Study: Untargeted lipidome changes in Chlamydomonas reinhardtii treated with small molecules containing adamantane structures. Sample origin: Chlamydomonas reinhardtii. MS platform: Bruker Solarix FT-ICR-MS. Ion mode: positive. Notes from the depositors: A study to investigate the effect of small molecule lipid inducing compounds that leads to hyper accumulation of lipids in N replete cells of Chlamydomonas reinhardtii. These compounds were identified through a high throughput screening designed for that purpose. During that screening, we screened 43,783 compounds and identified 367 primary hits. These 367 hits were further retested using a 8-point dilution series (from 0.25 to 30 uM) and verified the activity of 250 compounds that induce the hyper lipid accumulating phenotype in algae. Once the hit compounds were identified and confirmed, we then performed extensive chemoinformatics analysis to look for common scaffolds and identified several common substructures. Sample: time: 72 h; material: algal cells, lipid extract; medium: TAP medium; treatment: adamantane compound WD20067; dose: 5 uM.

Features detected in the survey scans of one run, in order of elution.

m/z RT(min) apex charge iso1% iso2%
800.459 23.02 2.2e6 - - -
469.727 23.02 1.9e6 2 72 -
939.425 23.03 6.8e6 1 73 -
993.577 23.03 3.5e6 - - -
1736.000 23.03 3.4e6 1 103 81
1718.402 23.03 3.2e6 1 123 98
801.587 23.03 3.0e6 - - -
1923.859 23.05 3.0e6 - - -
905.516 23.05 2.6e6 - - -
1718.725 23.06 4.0e6 1 122 99
1101.507 23.06 3.0e6 1 76 -
406.299 23.06 1.8e6 2 42 -
1720.845 23.07 3.3e6 1 61 -
649.393 23.07 2.5e6 - - -
800.554 23.09 4.0e6 - - -
800.584 23.10 5.2e6 - - -
1640.878 23.10 4.5e6 1 104 58
1640.521 23.10 3.2e6 - - -
1623.844 23.10 2.2e6 1 95 51
905.458 23.10 2.0e6 - - -
1235.305 23.10 2.0e6 2 139 -
1607.494 23.10 1.8e6 1 56 -
1624.008 23.11 8.8e6 1 82 52
406.266 23.11 8.2e6 2 39 -
406.305 23.11 3.0e6 2 40 -
270.837 23.11 2.7e6 3 38 -
1607.817 23.11 2.5e6 1 56 -
1641.773 23.11 2.4e6 - - -
1642.558 23.11 2.2e6 - - -
906.554 23.11 2.0e6 - - -
801.557 23.12 2.2e6 - - -
937.534 23.12 2.2e6 - - -
270.847 23.12 1.8e6 3 39 -
1932.111 23.13 5.6e6 - - -
1726.804 23.13 4.0e6 1 112 -
1726.478 23.13 3.0e6 1 93 59
1655.544 23.13 1.8e6 - - -
1727.936 23.15 4.5e6 1 60 30
310.872 23.16 4.5e6 3 37 -
905.548 23.16 4.3e6 - - -
466.350 23.16 3.8e6 2 54 -
233.152 23.16 2.3e6 - - -
1668.052 23.17 5.6e6 1 59 -
466.810 23.17 4.2e6 - - -
931.530 23.17 4.0e6 - - -
310.858 23.17 3.5e6 3 51 -
931.494 23.17 2.9e6 - - -
310.865 23.17 2.4e6 3 41 -
939.477 23.18 3.7e6 - - -
1655.050 23.18 2.3e6 1 57 -
1632.998 23.19 3.3e6 1 91 54
794.555 23.20 7.7e6 - - -
748.505 23.20 6.5e6 - - -
935.611 23.20 6.1e6 1 22 -
1667.049 23.20 5.1e6 - - -
904.449 23.20 4.3e6 - - -
1726.932 23.20 4.2e6 - - -
1650.022 23.20 3.9e6 1 95 65
1752.828 23.20 2.3e6 1 103 -
937.556 23.20 2.2e6 1 56 -
1936.289 23.21 5.9e6 - - -
1927.960 23.21 4.5e6 - - -
419.280 23.21 2.0e6 2 57 -
794.487 23.21 2.0e6 - - -
419.248 23.22 5.4e6 2 51 -
949.537 23.22 2.9e6 1 54 -
920.495 23.22 2.4e6 - - -
767.566 23.22 2.0e6 - - -
903.493 23.23 8.3e6 - - -
1753.071 23.23 4.7e6 1 98 57
1940.482 23.23 4.7e6 - - -
479.274 23.23 4.5e6 2 56 -
919.437 23.23 3.8e6 - - -
1847.105 23.23 2.0e6 1 108 -
748.447 23.24 4.4e6 1 46 -
749.509 23.24 3.4e6 - - -
766.515 23.24 3.2e6 1 53 -
905.511 23.24 3.1e6 - - -
794.436 23.24 2.6e6 1 53 -
479.294 23.24 2.3e6 2 55 -
419.269 23.24 2.1e6 2 50 -
905.390 23.24 1.8e6 - - -
748.526 23.26 7.5e6 - - -
903.380 23.26 6.8e6 - - -
1923.822 23.26 2.9e6 - - -
451.738 23.26 2.4e6 2 62 -
1004.611 23.26 2.3e6 - - -
397.255 23.26 1.8e6 - - -
732.560 23.27 4.9e6 1 43 -
766.563 23.27 3.7e6 - - -
764.525 23.27 2.8e6 - - -
949.497 23.27 2.0e6 1 57 -
774.514 23.27 2.0e6 - - -
920.441 23.28 2.5e6 - - -
903.501 23.29 9.2e6 1 67 -
919.368 23.29 4.5e6 1 59 23
732.531 23.29 3.4e6 - - -
865.500 23.29 3.0e6 1 64 -
774.567 23.29 2.5e6 1 49 -
750.517 23.30 6.5e6 1 48 -
749.530 23.30 4.0e6 - - -
776.527 23.31 8.7e6 1 53 -
777.558 23.31 5.7e6 1 28 -
751.542 23.31 4.7e6 1 31 -
792.552 23.31 3.1e6 - - -
766.534 23.31 2.8e6 1 59 -
774.540 23.31 2.8e6 1 49 -
755.545 23.31 2.5e6 - - -
732.509 23.32 3.3e6 - - -
702.513 23.32 2.8e6 - - -
959.562 23.33 6.9e6 - - -
750.462 23.33 5.0e6 1 47 16
940.460 23.33 2.2e6 - - -
934.503 23.33 2.0e6 - - -
649.555 23.34 1.8e6 - - -
750.539 23.36 8.7e6 - - -
907.422 23.36 6.9e6 - - -
903.465 23.36 6.3e6 1 68 -
776.469 23.36 5.8e6 - - -
920.466 23.36 4.0e6 1 36 -
917.517 23.36 2.9e6 - - -
909.427 23.36 2.9e6 1 47 -
649.157 23.36 2.8e6 - - -
732.457 23.36 2.4e6 1 52 -
918.488 23.36 2.2e6 - - -
375.264 23.36 2.1e6 2 43 -
733.543 23.36 2.0e6 1 40 -
892.466 23.37 3.5e6 - - -
891.348 23.38 2.8e6 - - -
702.470 23.38 2.7e6 1 42 -
702.492 23.38 2.0e6 - - -
793.557 23.38 1.8e6 - - -
891.499 23.39 5.4e6 - - -
892.429 23.39 3.6e6 - - -
388.269 23.39 2.5e6 2 49 -
891.463 23.40 4.5e6 - - -
777.472 23.40 2.9e6 1 37 -
649.067 23.43 2.8e6 - - -
649.534 23.43 2.3e6 - - -
963.498 23.44 4.1e6 - - -
917.483 23.44 3.4e6 - - -
869.500 23.46 2.3e6 - - -
958.514 23.47 6.4e6 - - -
1944.741 23.47 2.9e6 - - -
364.245 23.47 2.8e6 2 50 -
750.572 23.48 5.2e6 1 55 -
837.460 23.48 5.1e6 - - -
869.531 23.48 2.3e6 1 57 -
963.375 23.48 1.9e6 - - -
776.519 23.49 4.3e6 - - -
728.427 23.50 7.4e6 1 48 -
963.553 23.50 5.3e6 1 58 27
948.563 23.50 3.3e6 1 53 -
963.452 23.50 2.6e6 - - -
907.407 23.50 2.2e6 - - -
1936.338 23.51 5.9e6 - - -
377.264 23.51 5.5e6 - - -
903.451 23.51 5.5e6 1 54 30
730.535 23.51 3.8e6 - - -
754.381 23.51 3.6e6 - - -
1675.009 23.51 2.9e6 - - -
837.391 23.52 5.9e6 1 47 -
1690.472 23.52 5.4e6 1 96 51
1606.535 23.52 2.5e6 1 104 60
1522.598 23.52 1.9e6 1 96 54
1673.888 23.52 1.8e6 1 80 -
1690.765 23.53 6.2e6 - - -
577.444 23.53 5.1e6 1 40 -
427.265 23.53 5.0e6 - - -
1601.850 23.53 4.6e6 - - -
1607.899 23.53 4.5e6 - - -
813.598 23.53 4.0e6 1 32 -
812.525 23.53 3.8e6 - - -
1645.872 23.53 3.6e6 - - -
427.282 23.53 3.5e6 2 51 -
811.584 23.53 3.1e6 - - -
418.737 23.53 2.5e6 2 43 -
573.462 23.53 2.4e6 - - -
288.742 23.53 2.0e6 - - -
1523.050 23.54 8.5e6 1 97 48
837.451 23.54 7.0e6 1 48 21
1648.889 23.54 5.4e6 - - -
385.279 23.54 4.7e6 2 45 -
1692.772 23.54 3.4e6 - - -
573.477 23.54 2.3e6 - - -
1676.011 23.54 1.9e6 - - -
811.555 23.54 1.8e6 - - -
1574.959 23.56 5.2e6 1 91 58
377.771 23.56 3.3e6 - - -
1674.010 23.56 3.1e6 - - -
728.492 23.57 8.4e6 - - -
1940.548 23.57 4.6e6 - - -
385.270 23.57 4.5e6 2 49 -
1516.922 23.57 4.1e6 1 104 -
756.487 23.57 3.7e6 - - -
1583.970 23.57 3.7e6 1 89 -
755.396 23.57 2.3e6 - - -
576.467 23.57 2.3e6 - - -
649.598 23.57 2.3e6 - - -
427.766 23.57 2.2e6 - - -
